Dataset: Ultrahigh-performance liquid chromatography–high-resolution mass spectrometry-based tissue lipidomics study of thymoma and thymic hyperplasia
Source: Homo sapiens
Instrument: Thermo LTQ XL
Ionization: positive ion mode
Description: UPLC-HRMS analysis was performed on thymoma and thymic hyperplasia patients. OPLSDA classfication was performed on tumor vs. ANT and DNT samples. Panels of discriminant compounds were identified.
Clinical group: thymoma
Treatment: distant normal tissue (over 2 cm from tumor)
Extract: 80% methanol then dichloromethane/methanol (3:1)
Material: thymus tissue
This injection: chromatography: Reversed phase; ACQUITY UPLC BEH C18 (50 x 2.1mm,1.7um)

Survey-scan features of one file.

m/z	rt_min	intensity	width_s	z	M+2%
371.101	1.02	4.7e3	5	-	-
486.367	1.02	4.6e3	10	-	-
148.061	1.02	4.1e3	8	-	-
258.222	1.02	4.1e3	11	-	-
314.342	1.03	5.0e4	5	1	-
650.438	1.03	3.5e4	7	1	-
376.318	1.03	2.2e4	10	1	-
382.331	1.03	2.0e4	29	-	-
672.524	1.03	1.9e4	8	1	-
438.297	1.03	1.7e4	9	1	-
318.219	1.03	1.2e4	9	-	-
920.613	1.03	9.7e3	8	2	-
172.116	1.03	8.1e3	6	-	-
942.625	1.03	7.3e3	9	-	-
442.346	1.03	6.9e3	7	-	-
333.300	1.03	5.7e3	6	-	-
530.403	1.03	4.6e3	6	-	-
443.396	1.03	4.5e3	8	-	-
407.339	1.03	4.3e3	7	-	-
663.780	1.03	4.1e3	8	-	-
289.274	1.03	4.1e3	4	-	-
628.498	1.05	2.2e4	7	1	-
270.280	1.05	2.0e4	5	-	-
306.300	1.05	1.1e4	8	-	-
676.453	1.05	1.0e4	8	1	-
280.273	1.05	9.3e3	9	-	-
388.393	1.05	7.9e3	28	-	-
166.086	1.05	7.7e3	41	-	-
384.365	1.05	7.5e3	22	-	-
464.312	1.05	6.9e3	8	-	-
582.205	1.05	4.2e3	4	-	-
549.570	1.07	1.6e4	5	-	-
399.394	1.07	1.4e4	6	-	-
270.323	1.07	1.3e4	7	-	-
461.362	1.07	1.0e4	14	-	-
356.316	1.07	8.0e3	21	-	-
325.321	1.07	7.1e3	10	-	-
645.464	1.07	6.5e3	5	2	-
294.279	1.07	6.2e3	8	-	-
102.129	1.07	5.6e3	11	-	-
689.991	1.07	5.6e3	4	-	-
921.131	1.07	4.8e3	9	-	-
212.149	1.07	4.0e3	14	-	-
170.066	1.08	3.7e4	19	-	-
584.473	1.08	2.9e4	6	1	-
898.599	1.08	1.3e4	7	2	-
876.586	1.08	1.3e4	8	2	-
428.372	1.08	1.2e4	6	-	-
943.126	1.08	8.1e3	6	-	-
269.227	1.08	7.8e3	5	-	-
667.477	1.08	6.5e3	6	2	-
634.763	1.08	5.9e3	8	-	-
582.405	1.08	4.9e3	6	-	-
384.322	1.08	4.3e3	8	-	-
540.446	1.10	3.8e4	5	1	-
496.419	1.10	3.2e4	7	1	-
653.654	1.10	2.0e4	6	1	-
854.573	1.10	1.8e4	6	2	-
832.570	1.10	1.2e4	4	1	-
411.394	1.10	1.2e4	8	-	-
899.116	1.10	8.9e3	10	-	-
623.451	1.10	8.1e3	4	-	-
122.125	1.10	7.6e3	36	-	-
804.549	1.10	4.9e3	7	-	-
511.519	1.11	3.6e4	3	-	-
568.427	1.11	2.0e4	7	1	-
584.419	1.11	1.3e4	10	1	-
855.089	1.11	7.2e3	8	-	-
372.347	1.11	6.6e3	8	-	-
601.435	1.11	4.8e3	6	-	-
273.290	1.13	1.6e4	6	-	-
198.096	1.13	1.5e4	7	-	-
356.388	1.13	1.0e4	7	-	-
583.413	1.13	9.8e3	13	-	-
810.548	1.13	9.7e3	9	2	-
830.552	1.13	8.2e3	15	-	-
846.673	1.13	8.0e3	8	1	-
567.408	1.13	7.5e3	17	-	-
326.306	1.13	6.2e3	7	-	-
639.561	1.13	6.0e3	4	-	-
227.212	1.13	4.5e3	12	-	-
452.394	1.15	2.4e4	9	1	-
327.337	1.15	2.4e4	11	1	-
935.738	1.15	1.3e4	5	1	-
832.560	1.15	1.1e4	12	2	-
597.512	1.15	9.1e3	4	-	-
788.536	1.15	7.1e3	10	2	-
282.296	1.16	2.0e4	9	-	-
282.265	1.16	1.8e4	6	-	-
563.595	1.16	1.7e4	8	1	-
563.510	1.16	1.7e4	5	1	-
282.261	1.16	1.6e4	7	-	-
767.685	1.16	1.4e4	11	-	-
551.586	1.16	1.4e4	7	1	-
563.500	1.16	1.3e4	7	-	-
902.768	1.16	1.2e4	7	-	-
804.536	1.16	1.2e4	9	-	-
398.435	1.16	9.2e3	8	-	-
693.570	1.16	7.7e3	7	-	-
806.552	1.16	6.6e3	14	-	-
404.313	1.16	6.6e3	17	-	-
258.279	1.16	5.3e3	5	-	-
161.107	1.16	5.0e3	18	-	-
315.486	1.16	4.2e3	11	-	-
631.525	1.18	3.7e4	8	1	-
918.745	1.18	2.9e4	8	1	26
723.158	1.18	2.8e4	7	2	-
912.796	1.18	2.8e4	9	1	35
863.794	1.18	2.6e4	7	2	-
408.367	1.18	2.3e4	7	-	-
549.408	1.18	1.7e4	13	-	-
679.519	1.18	1.6e4	7	1	-
651.523	1.18	1.4e4	7	1	-
567.418	1.18	1.3e4	4	-	-
637.473	1.18	1.3e4	8	1	-
338.331	1.18	1.3e4	6	-	-
715.489	1.18	1.3e4	8	-	-
350.254	1.18	1.0e4	9	-	-
621.618	1.18	9.7e3	11	-	-
283.275	1.18	9.1e3	7	-	-
429.414	1.18	9.0e3	8	-	-
352.393	1.18	8.8e3	4	-	-
140.889	1.18	7.6e3	9	-	-
966.167	1.18	7.4e3	11	-	-
283.290	1.18	7.2e3	9	-	-
398.247	1.18	6.5e3	12	-	-
537.547	1.18	6.4e3	6	-	-
470.373	1.18	6.1e3	12	-	-
466.235	1.18	5.9e3	6	-	-
618.348	1.18	5.5e3	11	-	-
891.829	1.18	5.4e3	7	-	-
406.339	1.18	5.2e3	15	-	-
551.424	1.18	4.9e3	5	-	-
354.409	1.18	4.8e3	14	-	-
452.292	1.18	4.6e3	12	-	-
928.773	1.19	4.2e4	7	1	17
917.784	1.19	3.8e4	7	1	-
320.235	1.19	1.9e4	8	-	-
564.570	1.19	1.7e4	9	-	-
788.544	1.19	1.6e4	9	1	-
199.973	1.19	1.4e4	6	-	-
582.523	1.19	1.3e4	7	2	-
707.622	1.19	1.0e4	7	1	-
434.218	1.19	8.9e3	12	-	-
856.307	1.19	8.3e3	6	2	-
813.498	1.19	7.9e3	10	1	-
173.132	1.19	7.7e3	13	-	-
766.521	1.19	7.6e3	8	-	-
622.406	1.19	7.0e3	16	1	-
338.335	1.19	6.6e3	16	-	-
410.245	1.19	6.2e3	10	-	-
391.291	1.19	5.7e3	7	-	-
500.210	1.19	5.5e3	9	-	-
360.323	1.19	5.3e3	14	-	-
247.234	1.19	5.2e3	11	-	-
812.543	1.19	4.2e3	17	-	-
198.100	1.21	2.1e4	7	-	-
386.326	1.21	1.4e4	8	-	-
667.596	1.21	1.2e4	7	1	-
424.281	1.21	1.2e4	9	-	-
996.761	1.21	1.1e4	8	1	-
715.170	1.21	9.7e3	5	2	-
665.617	1.21	8.3e3	8	-	-
785.503	1.21	7.6e3	10	-	-
340.394	1.21	7.5e3	9	-	-
572.440	1.21	7.1e3	11	-	-
682.519	1.21	7.0e3	7	-	-
828.535	1.21	6.3e3	16	-	-
903.772	1.21	6.0e3	9	-	-
664.453	1.21	6.0e3	8	-	-
569.558	1.21	5.2e3	9	-	-
439.425	1.21	4.7e3	7	-	-
620.616	1.22	4.3e4	12	-	-
688.368	1.22	3.6e4	7	1	-
433.284	1.22	2.4e4	7	1	-
384.337	1.22	1.5e4	12	-	-
288.287	1.22	1.1e4	11	-	-
913.751	1.22	1.1e4	6	1	-
282.303	1.22	1.0e4	9	-	-
1198.026	1.22	9.5e3	5	1	-
587.384	1.22	9.1e3	8	-	-
563.485	1.22	8.8e3	6	-	-
563.617	1.22	8.8e3	7	-	-
282.256	1.22	8.4e3	7	-	-
344.262	1.22	7.5e3	7	-	-
273.494	1.22	7.3e3	18	-	-
282.257	1.22	6.8e3	5	-	-
814.558	1.22	6.0e3	15	-	-
398.362	1.22	5.7e3	9	-	-
407.339	1.22	5.4e3	13	-	-
701.505	1.22	5.3e3	9	-	-
1148.032	1.22	4.7e3	6	-	-
574.534	1.22	4.5e3	6	-	-
781.481	1.22	4.4e3	7	-	-
198.021	1.22	4.4e3	6	-	-
412.378	1.24	2.8e4	7	1	-
458.304	1.24	2.2e4	15	1	-
364.342	1.24	1.5e4	8	-	-
444.362	1.24	1.4e4	12	-	-
438.239	1.24	9.4e3	12	-	-
209.154	1.24	9.1e3	19	-	-
768.689	1.24	8.3e3	10	-	-
799.881	1.24	8.0e3	14	-	-
235.181	1.24	4.6e3	18	-	-
139.058	1.24	4.6e3	10	-	-
767.022	1.24	4.5e3	10	-	-
722.999	1.24	4.4e3	7	-	-
339.345	1.25	2.0e4	33	-	-
296.295	1.25	1.9e4	10	-	-
282.293	1.25	1.2e4	11	-	-
563.589	1.25	1.0e4	12	-	-
789.667	1.25	9.1e3	14	-	-
434.359	1.25	7.7e3	16	-	-
602.461	1.25	7.1e3	7	-	-
744.513	1.25	5.6e3	12	2	-
546.436	1.27	2.9e4	7	1	-
589.565	1.27	1.2e4	8	1	-
320.316	1.27	8.9e3	5	-	-
453.440	1.27	7.6e3	5	-	-
832.634	1.27	7.5e3	4	-	-
282.313	1.27	5.1e3	9	-	-
308.295	1.29	1.6e4	8	-	-
394.367	1.29	1.1e4	13	-	-
564.541	1.29	9.5e3	4	-	-
532.227	1.29	9.4e3	13	-	-
152.071	1.29	8.4e3	7	-	-
631.609	1.29	6.8e3	9	-	-
172.076	1.29	5.5e3	12	-	-
338.329	1.29	5.4e3	21	-	-
115.086	1.29	4.1e3	9	-	-
628.193	1.30	2.1e4	7	1	40
472.356	1.30	1.0e4	15	-	-
431.384	1.30	5.5e3	22	-	-
474.312	1.30	5.2e3	6	-	-
813.581	1.30	5.1e3	5	2	-
187.047	1.30	4.0e3	26	-	-
316.309	1.32	4.5e4	11	2	-
678.469	1.32	1.6e4	13	1	-
198.100	1.32	1.4e4	14	-	-
792.063	1.32	4.5e3	7	-	-
744.581	1.33	8.2e3	5	-	-
788.607	1.33	7.3e3	8	-	-
966.177	1.33	4.6e3	10	-	-
408.383	1.35	2.7e4	10	1	-
467.456	1.35	1.6e4	8	-	-
769.545	1.35	1.1e4	5	2	-
384.370	1.35	4.7e3	11	-	-
813.567	1.35	4.1e3	12	-	-
466.328	1.37	1.9e4	7	1	-
334.311	1.37	1.5e4	10	-	-
286.253	1.37	5.3e3	7	-	-
205.086	1.38	5.6e3	17	-	-
700.554	1.38	5.3e3	8	-	-
236.113	1.38	4.9e3	24	-	-
409.330	1.40	1.4e4	6	-	-
725.520	1.40	1.2e4	7	2	-
747.532	1.40	8.0e3	11	2	-
703.506	1.42	1.6e4	7	2	-
199.966	1.43	6.2e3	10	-	-
656.529	1.43	5.0e3	7	1	-
170.066	1.47	5.4e4	320	-	-
716.400	1.47	1.7e4	8	1	15
681.494	1.47	1.4e4	7	2	-
368.425	1.47	1.3e4	9	1	-
744.431	1.47	8.4e3	7	1	-
612.503	1.47	5.6e3	7	1	-
460.268	1.47	4.8e3	12	-	-
125.986	1.48	4.3e4	16	-	-
115.123	1.48	7.4e3	18	-	-
659.480	1.50	1.8e4	7	2	-
328.321	1.50	5.3e3	7	-	-
324.326	1.52	1.1e4	7	-	-
788.544	1.54	5.5e4	17	1	-
637.467	1.54	1.0e4	7	2	-
792.563	1.55	7.6e3	18	-	-
439.425	1.55	6.8e3	8	-	-
816.574	1.57	1.5e4	22	1	-
621.628	1.57	1.4e4	5	1	-
615.455	1.57	1.0e4	7	2	-
161.071	1.57	4.9e3	9	-	-
301.322	1.59	2.6e4	7	1	-
401.341	1.59	1.3e4	7	1	-
814.557	1.59	1.3e4	24	-	-
549.408	1.59	8.7e3	7	1	-
593.441	1.59	7.9e3	9	2	-
368.247	1.59	7.5e3	7	-	-
306.277	1.59	7.1e3	7	-	-
512.393	1.59	5.1e3	9	-	-
426.393	1.59	4.2e3	9	-	-
332.292	1.62	3.1e4	6	1	-
128.070	1.62	4.8e3	26	-	-
348.266	1.62	4.0e3	5	-	-
647.644	1.64	2.9e4	18	1	10
638.336	1.64	1.8e4	6	1	-
198.099	1.64	9.4e3	28	-	-
641.594	1.64	8.5e3	5	1	-
571.429	1.64	7.9e3	8	2	-
105.042	1.64	7.4e3	11	-	-
199.972	1.64	6.1e3	16	-	-
172.076	1.64	4.1e3	11	-	-
394.262	1.66	1.7e4	9	1	-
413.265	1.66	9.5e3	18	-	-
556.171	1.66	6.8e3	7	-	-
666.368	1.66	5.5e3	12	1	-
486.335	1.66	4.9e3	17	-	-
456.441	1.69	4.3e4	6	1	-
429.433	1.69	4.2e3	7	-	-
456.368	1.71	2.5e4	7	1	-
484.399	1.71	5.5e3	8	-	-
288.269	1.72	8.9e3	8	-	-
105.069	1.72	4.7e3	12	-	-
336.326	1.74	5.3e4	8	1	-
645.628	1.74	2.0e4	9	1	-
527.402	1.74	5.8e3	5	2	-
122.096	1.76	3.9e4	234	-	-
227.164	1.76	9.9e3	51	-	-
815.561	1.76	7.0e3	10	-	-
336.312	1.76	6.8e3	9	-	-
505.388	1.76	5.2e3	9	2	-
171.992	1.78	1.0e4	122	-	-
371.315	1.78	4.7e3	7	-	-
158.117	1.78	4.4e3	26	-	-
326.342	1.79	1.8e4	10	1	21
172.153	1.79	4.3e3	13	-	-
312.326	1.81	5.0e4	6	1	-
443.266	1.81	4.1e3	8	-	-
483.375	1.83	4.0e3	8	2	-
198.097	1.84	8.5e3	26	-	-
479.371	1.84	6.8e3	7	-	-
948.719	1.84	5.7e3	5	1	-
544.417	1.86	1.1e4	9	1	-
102.129	1.86	9.3e3	7	-	-
355.368	1.86	8.5e3	33	-	-
100.112	1.86	7.1e3	52	-	-
199.969	1.86	5.7e3	4	-	-
368.425	1.88	2.1e4	9	1	-
256.176	1.88	5.8e3	34	-	-
932.623	1.90	5.3e3	9	1	-
518.172	1.91	2.5e4	7	1	14
904.690	1.91	4.8e3	9	1	-
146.081	1.93	5.9e3	10	-	-
124.039	1.93	4.1e3	22	-	-
221.060	1.95	1.3e4	7	-	-
434.305	1.95	8.6e3	9	1	-
860.665	1.95	6.6e3	9	1	-
174.055	1.95	5.9e3	60	-	-
213.005	1.95	4.2e3	51	-	-
518.374	2.00	1.3e4	7	1	-
490.343	2.00	1.2e4	7	1	-
199.968	2.02	5.9e3	15	-	-
934.639	2.04	1.3e4	9	1	26
521.116	2.04	7.5e3	8	-	-
566.174	2.04	7.3e3	8	1	-
141.113	2.04	6.0e3	37	-	-
431.178	2.04	5.0e3	7	-	-
816.638	2.05	5.5e3	11	1	-
116.107	2.05	5.1e3	49	-	-
422.398	2.09	4.4e3	14	-	-
160.181	2.12	1.4e4	62	-	-
242.175	2.12	1.2e4	325	-	-
436.414	2.12	1.2e4	8	1	-
772.612	2.12	5.4e3	7	1	-
102.129	2.14	8.8e3	13	-	-
702.212	2.14	4.0e3	7	-	-
495.487	2.16	7.0e3	9	-	-
532.187	2.18	1.0e4	9	1	-
152.071	2.20	1.5e4	49	-	-
728.586	2.20	5.9e3	9	1	-
125.986	2.21	5.6e4	156	-	-
340.357	2.21	7.0e3	13	-	-
460.268	2.21	6.0e3	28	-	-
212.149	2.21	5.4e3	35	-	-
273.254	2.23	6.1e3	23	-	-
146.117	2.23	4.5e3	15	-	-
384.336	2.25	8.6e3	38	-	-
199.966	2.32	5.8e3	8	-	-
338.330	2.32	5.0e3	24	-	-
429.395	2.32	4.7e3	18	-	-
429.418	2.32	4.1e3	24	-	-
684.560	2.34	4.9e3	9	-	-
410.317	2.36	1.7e4	10	1	-
788.542	2.36	1.2e4	14	-	-
123.091	2.36	9.1e3	35	-	-
194.060	2.37	4.5e3	66	-	-
103.123	2.43	4.5e4	281	1	-
488.393	2.43	6.3e3	22	-	-
774.563	2.44	1.2e4	13	1	-
151.035	2.46	2.1e4	129	-	-
452.383	2.46	6.7e3	34	-	-
516.424	2.46	4.9e3	12	-	-
198.097	2.48	7.7e3	29	-	-
410.471	2.48	5.2e3	7	1	-
151.096	2.48	5.0e3	37	-	-
352.357	2.50	8.2e3	7	-	-
429.417	2.50	4.3e3	13	-	-
596.508	2.51	4.4e3	8	-	-
772.547	2.55	3.0e4	13	-	-
818.589	2.55	1.8e4	23	-	-
199.971	2.57	4.1e3	5	-	-
384.337	2.58	9.5e3	21	-	-
